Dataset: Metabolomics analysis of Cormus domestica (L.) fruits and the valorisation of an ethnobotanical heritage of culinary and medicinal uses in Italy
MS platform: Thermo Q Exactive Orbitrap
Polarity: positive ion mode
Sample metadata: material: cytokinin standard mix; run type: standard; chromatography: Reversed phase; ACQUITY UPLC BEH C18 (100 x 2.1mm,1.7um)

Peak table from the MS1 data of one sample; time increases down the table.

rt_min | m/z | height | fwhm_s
11.07 | 195.1225 | 2.9e5 | 5
11.08 | 443.2675 | 5.7e5 | 1
11.08 | 427.3181 | 4.6e5 | 2
11.08 | 146.0810 | 3.3e5 | 26
11.08 | 338.2317 | 3.3e5 | 6
11.08 | 546.4869 | 5.2e5 | 2
11.08 | 140.9955 | 2.6e5 | 3
11.09 | 111.0803 | 3.1e5 | 8
11.09 | 162.9584 | 3.3e5 | 26
11.10 | 201.1482 | 3.0e5 | 4
11.10 | 262.9158 | 2.9e5 | 12
11.11 | 338.3413 | 1.7e6 | 3
11.11 | 360.3233 | 9.0e5 | 2
11.11 | 178.9104 | 2.9e5 | 3
11.11 | 216.9993 | 2.7e5 | 2
11.11 | 349.2345 | 2.6e5 | 1
11.11 | 74.0972 | 2.6e5 | 3
11.11 | 487.2451 | 1.3e6 | 2
11.11 | 539.2586 | 1.0e6 | 2
11.11 | 861.5477 | 9.8e5 | 2
11.11 | 481.2833 | 6.9e5 | 2
11.11 | 239.0548 | 4.6e5 | 2
11.11 | 210.0066 | 3.5e5 | 23
11.12 | 494.3469 | 1.1e6 | 2
11.12 | 841.5789 | 1.0e6 | 2
11.12 | 508.3626 | 6.6e5 | 2
11.12 | 207.0281 | 4.3e5 | 2
11.12 | 139.1116 | 3.1e5 | 2
11.12 | 107.0701 | 2.9e5 | 1
11.12 | 143.1064 | 2.8e5 | 4
11.12 | 100.0755 | 2.6e5 | 3
11.12 | 338.2838 | 1.1e6 | 2
11.12 | 358.3077 | 4.2e5 | 2
11.12 | 391.3172 | 3.4e5 | 3
11.12 | 407.3127 | 2.9e5 | 2
11.13 | 302.2452 | 4.5e5 | 17
11.13 | 235.9097 | 3.4e5 | 3
11.13 | 84.0806 | 3.3e5 | 3
11.13 | 165.9877 | 3.3e5 | 19
11.13 | 141.9584 | 1.2e6 | 23
11.13 | 317.2448 | 8.7e5 | 2
11.13 | 217.0469 | 3.1e5 | 6
11.13 | 113.1072 | 2.7e5 | 4
11.14 | 149.0181 | 5.8e5 | 2
11.14 | 770.8499 | 2.9e5 | 3
11.14 | 211.1299 | 2.9e5 | 12
11.14 | 548.6121 | 9.0e5 | 3
11.14 | 312.3257 | 4.1e5 | 1
11.15 | 536.6122 | 2.0e6 | 3
11.15 | 199.1690 | 3.1e5 | 18
11.15 | 549.3755 | 2.8e5 | 1
11.15 | 427.2810 | 3.1e5 | 5
11.16 | 519.3649 | 6.1e5 | 3
11.16 | 140.0680 | 5.8e5 | 57
11.16 | 353.3022 | 4.4e5 | 2
11.16 | 397.3284 | 3.8e5 | 2
11.16 | 172.1330 | 3.2e5 | 12
11.16 | 243.2874 | 2.7e5 | 2
11.16 | 545.4013 | 2.7e5 | 3
11.16 | 216.9992 | 2.6e5 | 8
11.16 | 168.9190 | 3.0e5 | 10
11.16 | 225.1457 | 2.7e5 | 2
11.16 | 120.9590 | 2.6e5 | 5
11.17 | 493.3860 | 4.2e5 | 3
11.17 | 321.2398 | 3.0e5 | 10
11.17 | 135.9924 | 2.8e5 | 15
11.17 | 537.3757 | 6.6e5 | 2
11.17 | 405.2430 | 5.5e5 | 2
11.17 | 107.0370 | 3.1e5 | 11
11.17 | 149.9717 | 3.1e5 | 22
11.17 | 283.1513 | 2.7e5 | 3
11.18 | 668.6179 | 1.0e6 | 2
11.18 | 289.1772 | 3.2e5 | 8
11.18 | 202.1799 | 2.6e5 | 4
11.18 | 149.0064 | 7.2e5 | 11
11.19 | 383.3990 | 6.7e5 | 2
11.20 | 116.9816 | 5.5e5 | 7
11.20 | 539.3911 | 4.4e5 | 2
11.20 | 267.1201 | 2.9e5 | 9
11.21 | 110.0599 | 2.8e5 | 12
11.22 | 563.3914 | 8.2e5 | 2
11.22 | 349.2344 | 3.3e5 | 20
11.22 | 187.0575 | 3.2e5 | 13
11.22 | 241.1043 | 2.9e5 | 12
11.23 | 83.0102 | 4.1e5 | 31
11.23 | 255.1490 | 2.9e5 | 4
11.23 | 764.8336 | 2.9e5 | 2
11.23 | 287.1324 | 2.7e5 | 6
11.24 | 565.4068 | 8.0e5 | 2
11.24 | 131.9952 | 3.8e5 | 31
11.24 | 84.0806 | 3.0e5 | 7
11.24 | 828.7127 | 2.8e5 | 3
11.24 | 450.8593 | 2.8e5 | 4
11.24 | 152.0083 | 2.6e5 | 10
11.24 | 360.3234 | 2.6e5 | 3
11.24 | 187.0935 | 2.8e5 | 4
11.24 | 127.0752 | 2.7e5 | 2
11.24 | 207.0015 | 2.6e5 | 3
11.25 | 350.3414 | 1.7e6 | 2
11.25 | 139.0544 | 2.9e5 | 16
11.25 | 382.8720 | 2.7e5 | 12
11.25 | 140.9955 | 3.0e5 | 21
11.25 | 269.2473 | 3.0e5 | 7
11.26 | 478.3885 | 2.2e6 | 8
11.26 | 312.3257 | 1.9e6 | 2
11.26 | 334.3076 | 1.8e6 | 2
11.26 | 149.0062 | 9.8e5 | 12
11.26 | 116.0705 | 3.4e5 | 13
11.26 | 192.9793 | 2.9e5 | 6
11.26 | 194.9797 | 2.7e5 | 7
11.26 | 133.9725 | 2.6e5 | 8
11.26 | 240.9024 | 2.6e5 | 12
11.26 | 831.5734 | 6.2e5 | 6
11.26 | 509.2846 | 5.8e5 | 5
11.26 | 811.6052 | 5.6e5 | 7
11.26 | 281.1356 | 2.6e5 | 3
11.27 | 397.3307 | 9.0e5 | 2
11.27 | 503.2669 | 3.6e5 | 4
11.27 | 235.0849 | 2.9e5 | 3
11.27 | 464.3729 | 2.3e6 | 8
11.27 | 457.2709 | 1.8e6 | 7
11.27 | 355.2517 | 1.2e6 | 2
11.27 | 162.9915 | 1.1e6 | 14
11.27 | 859.6047 | 6.2e5 | 5
11.27 | 369.2310 | 6.2e5 | 2
11.27 | 456.4039 | 3.6e5 | 1
11.28 | 553.4070 | 1.1e6 | 2
11.28 | 228.2318 | 3.5e5 | 4
11.30 | 479.3918 | 7.6e5 | 7
11.30 | 492.4040 | 6.9e5 | 10
11.30 | 696.6495 | 3.4e5 | 1
11.30 | 155.1066 | 3.2e5 | 14
11.30 | 86.0599 | 2.7e5 | 8
11.31 | 225.1455 | 3.3e5 | 14
11.31 | 283.1512 | 3.3e5 | 19
11.31 | 135.9997 | 3.0e5 | 4
11.31 | 161.9856 | 2.8e5 | 10
11.31 | 179.1037 | 2.8e5 | 2
11.31 | 333.0484 | 2.7e5 | 11
11.31 | 421.3292 | 4.8e5 | 3
11.32 | 579.4225 | 2.0e6 | 2
11.32 | 376.2972 | 1.5e6 | 2
11.32 | 383.3991 | 1.3e6 | 2
11.32 | 578.6592 | 6.4e5 | 2
11.32 | 422.2939 | 6.4e5 | 2
11.32 | 778.6316 | 4.3e5 | 1
11.32 | 183.1020 | 3.1e5 | 3
11.32 | 397.4148 | 3.8e5 | 2
11.32 | 104.0704 | 2.7e5 | 3
11.33 | 149.0230 | 2.3e6 | 13
11.33 | 493.3490 | 6.8e5 | 2
11.33 | 287.1324 | 3.0e5 | 11
11.33 | 440.8684 | 3.0e5 | 2
11.33 | 139.1115 | 2.7e5 | 3
11.35 | 162.9915 | 9.8e5 | 4
11.35 | 319.2603 | 7.2e5 | 2
11.35 | 297.2786 | 6.8e5 | 3
11.35 | 243.2872 | 3.2e5 | 9
11.35 | 193.1309 | 3.1e5 | 2
11.35 | 367.2453 | 2.8e5 | 10
11.35 | 227.0886 | 2.8e5 | 2
11.35 | 433.3302 | 9.7e5 | 6
11.35 | 764.8333 | 2.8e5 | 7
11.36 | 409.3283 | 7.2e5 | 2
11.36 | 305.2449 | 3.9e5 | 8
11.36 | 267.1201 | 3.3e5 | 9
11.36 | 216.9992 | 3.0e5 | 15
11.36 | 120.9590 | 3.0e5 | 11
11.36 | 149.0182 | 6.1e5 | 9
11.36 | 196.0136 | 3.4e5 | 40
11.36 | 281.1357 | 2.8e5 | 9
11.37 | 195.0874 | 3.2e5 | 12
11.37 | 94.0650 | 2.8e5 | 13
11.37 | 420.8844 | 2.6e5 | 6
11.38 | 159.0156 | 3.9e5 | 36
11.38 | 517.3704 | 3.1e5 | 2
11.38 | 838.8375 | 2.7e5 | 3
11.39 | 158.0866 | 2.8e5 | 7
11.39 | 161.0562 | 2.6e5 | 3
11.40 | 214.9172 | 2.9e5 | 3
11.40 | 210.9365 | 2.6e5 | 2
11.40 | 149.0070 | 8.2e5 | 5
11.40 | 366.3726 | 7.9e5 | 2
11.40 | 388.3546 | 6.2e5 | 2
11.40 | 90.0912 | 3.0e5 | 5
11.40 | 133.0303 | 2.6e5 | 3
11.41 | 167.0337 | 8.7e5 | 2
11.42 | 135.9924 | 3.7e5 | 7
11.42 | 165.9874 | 3.0e5 | 2
11.42 | 249.1093 | 2.7e5 | 4
11.42 | 132.1017 | 3.4e5 | 18
11.42 | 100.0755 | 3.0e5 | 10
11.43 | 219.1740 | 3.0e5 | 3
11.43 | 228.2319 | 3.7e5 | 9
11.43 | 138.0548 | 3.3e5 | 6
11.43 | 116.0705 | 3.2e5 | 16
11.43 | 113.1072 | 3.0e5 | 14
11.44 | 262.9158 | 3.1e5 | 14
11.44 | 853.7242 | 3.1e5 | 4
11.44 | 162.9497 | 2.9e5 | 6
